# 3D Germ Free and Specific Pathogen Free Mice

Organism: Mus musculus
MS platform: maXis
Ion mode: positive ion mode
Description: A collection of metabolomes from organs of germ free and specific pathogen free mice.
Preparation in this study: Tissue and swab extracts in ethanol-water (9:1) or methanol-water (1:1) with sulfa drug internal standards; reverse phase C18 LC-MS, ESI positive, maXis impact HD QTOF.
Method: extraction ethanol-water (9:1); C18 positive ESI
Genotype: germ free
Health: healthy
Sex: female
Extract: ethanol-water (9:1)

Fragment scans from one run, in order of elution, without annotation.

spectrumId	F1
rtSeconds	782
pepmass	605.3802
#m/z (Th) | int
167.0665 | 9.23
201.1215 | 5.79
219.0149 | 6.52
248.9912 | 6.52
252.9718 | 6.28
254.9612 | 7.02
285.0156 | 6.28
299.0545 | 7.26
308.3033 | 6.03
329.2115 | 6.03
463.3088 | 6.52
476.9109 | 6.28
503.5228 | 6.16
521.0059 | 6.65
523.7409 | 6.65
537.3885 | 100.00
537.4780 | 6.90
538.3931 | 24.76
539.3944 | 14.66
603.2642 | 6.52
603.4029 | 18.47
603.4774 | 5.79
//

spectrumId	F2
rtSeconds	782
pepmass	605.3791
#m/z (Th) | int
265.1063 | 8.33
331.0900 | 6.63
371.2106 | 8.55
386.2703 | 5.62
387.9951 | 5.96
399.2347 | 6.41
418.4054 | 6.52
463.5659 | 5.96
492.3188 | 5.62
507.0085 | 5.85
523.5184 | 6.63
536.0227 | 6.19
537.3933 | 100.00
538.3950 | 41.28
539.4015 | 15.08
540.3912 | 10.69
542.2075 | 6.41
558.4070 | 6.07
577.1016 | 6.75
601.4692 | 5.96
603.1998 | 7.09
603.4008 | 43.53
//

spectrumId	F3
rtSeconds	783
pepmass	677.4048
#m/z (Th) | int
115.0172 | 12.07
163.0013 | 12.27
164.0817 | 14.69
167.0872 | 10.66
177.1104 | 11.27
242.2962 | 13.68
265.1193 | 11.87
269.2458 | 9.66
297.2870 | 10.46
320.2032 | 9.66
371.2106 | 10.06
453.2875 | 11.27
463.3391 | 9.45
499.0858 | 9.45
537.3904 | 55.71
538.3940 | 100.00
539.3987 | 40.84
541.4625 | 9.66
619.3655 | 10.06
631.4020 | 10.46
675.4341 | 9.66
677.4069 | 26.15
//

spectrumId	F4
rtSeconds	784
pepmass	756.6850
#m/z (Th) | int
101.0933 | 5.88
106.9539 | 5.69
111.1155 | 4.90
117.0901 | 4.71
143.0141 | 5.10
146.9851 | 6.18
158.9686 | 6.57
184.0729 | 16.86
203.1171 | 5.00
241.7676 | 5.39
242.2829 | 100.00
243.2876 | 48.83
244.8839 | 4.90
245.0083 | 5.00
335.2884 | 4.71
441.2561 | 6.67
442.1752 | 4.80
487.3258 | 6.37
537.4038 | 21.28
574.4929 | 6.18
636.3206 | 5.39
688.5372 | 5.00
//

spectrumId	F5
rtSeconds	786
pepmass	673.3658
#m/z (Th) | int
87.0463 | 5.33
158.1252 | 6.26
160.0910 | 6.14
233.1725 | 6.02
271.2101 | 4.64
343.1342 | 5.22
369.2031 | 6.02
408.7764 | 6.37
442.5099 | 4.75
516.6059 | 4.98
533.1600 | 4.98
537.1100 | 10.20
537.3935 | 100.00
537.4695 | 8.23
538.3946 | 38.57
538.6960 | 6.37
539.3962 | 9.85
540.3490 | 5.10
540.6078 | 5.68
547.6793 | 4.75
669.4246 | 8.11
670.4073 | 5.33
//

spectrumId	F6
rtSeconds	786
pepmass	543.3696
#m/z (Th) | int
220.9953 | 10.05
243.9858 | 9.36
261.0378 | 10.05
311.2955 | 8.15
347.1448 | 9.36
403.1545 | 9.01
405.1393 | 8.32
411.2237 | 10.57
413.3306 | 7.62
452.1165 | 8.32
467.3620 | 8.67
474.0208 | 9.01
513.1418 | 8.49
521.4335 | 7.80
537.3958 | 8.15
537.9627 | 7.97
538.3960 | 9.19
540.3931 | 100.00
540.5331 | 14.38
541.3959 | 13.87
541.5350 | 17.16
543.3693 | 8.67
//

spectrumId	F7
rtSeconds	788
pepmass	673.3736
#m/z (Th) | int
203.1359 | 4.81
206.1445 | 4.89
244.8924 | 3.93
261.1653 | 4.89
345.9489 | 4.89
366.9981 | 3.77
408.7077 | 4.33
413.3261 | 4.49
481.5332 | 3.69
499.9483 | 4.73
529.4120 | 3.77
537.3990 | 100.00
538.3978 | 39.45
539.3986 | 11.47
539.5085 | 4.25
539.9333 | 3.29
541.4772 | 3.53
597.9362 | 4.01
627.4570 | 3.61
669.9398 | 8.58
670.4365 | 3.85
670.9442 | 3.69
//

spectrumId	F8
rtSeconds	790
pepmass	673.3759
#m/z (Th) | int
140.1067 | 4.65
201.0763 | 4.24
203.1591 | 4.57
205.0220 | 4.57
226.9642 | 5.98
242.8503 | 4.40
295.3095 | 4.07
324.9198 | 6.31
363.1211 | 4.24
371.1654 | 4.73
382.2770 | 4.90
390.2664 | 4.24
476.6828 | 4.90
478.3248 | 4.90
536.7245 | 4.73
537.2082 | 4.57
537.3979 | 100.00
537.4939 | 4.24
538.4019 | 37.62
539.4055 | 10.71
540.4038 | 4.82
661.3763 | 5.32
//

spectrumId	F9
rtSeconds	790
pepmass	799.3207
#m/z (Th) | int
103.0788 | 16.32
158.9654 | 13.67
167.1690 | 15.92
207.1108 | 12.85
216.9255 | 59.38
216.9722 | 20.81
217.0805 | 12.45
218.9215 | 35.91
226.9570 | 18.16
282.1840 | 12.04
284.9037 | 13.67
288.2064 | 12.04
294.9407 | 13.06
348.2125 | 12.85
371.2458 | 11.83
463.2422 | 12.45
537.4001 | 100.00
538.4022 | 33.89
539.3802 | 16.53
656.5948 | 12.45
683.4636 | 13.06
749.3694 | 18.98
//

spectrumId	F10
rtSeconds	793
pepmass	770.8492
#m/z (Th) | int
182.1032 | 8.76
184.0714 | 12.94
226.9508 | 100.00
227.9512 | 13.99
242.9193 | 8.23
254.1914 | 8.11
287.2258 | 9.54
294.9403 | 10.06
324.9310 | 7.97
341.3043 | 8.63
362.9231 | 53.08
364.9305 | 12.29
430.9101 | 31.76
445.8622 | 7.97
498.9004 | 10.20
500.9853 | 8.37
537.3868 | 24.32
573.1750 | 7.71
591.5038 | 8.37
629.5679 | 11.37
668.8651 | 8.11
714.5898 | 9.67
//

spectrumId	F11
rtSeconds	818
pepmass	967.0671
#m/z (Th) | int
135.0300 | 11.58
151.9332 | 9.98
202.9647 | 11.38
210.9717 | 12.38
211.9748 | 13.38
249.8525 | 11.38
254.9750 | 12.38
264.8614 | 12.18
282.8798 | 9.58
304.9318 | 9.78
316.9579 | 10.18
334.9109 | 9.78
373.8939 | 11.38
469.7426 | 11.18
521.4529 | 10.38
525.2274 | 11.38
727.9690 | 9.98
755.7432 | 11.18
765.1553 | 9.98
921.3461 | 9.78
922.0092 | 100.00
923.0123 | 36.13
//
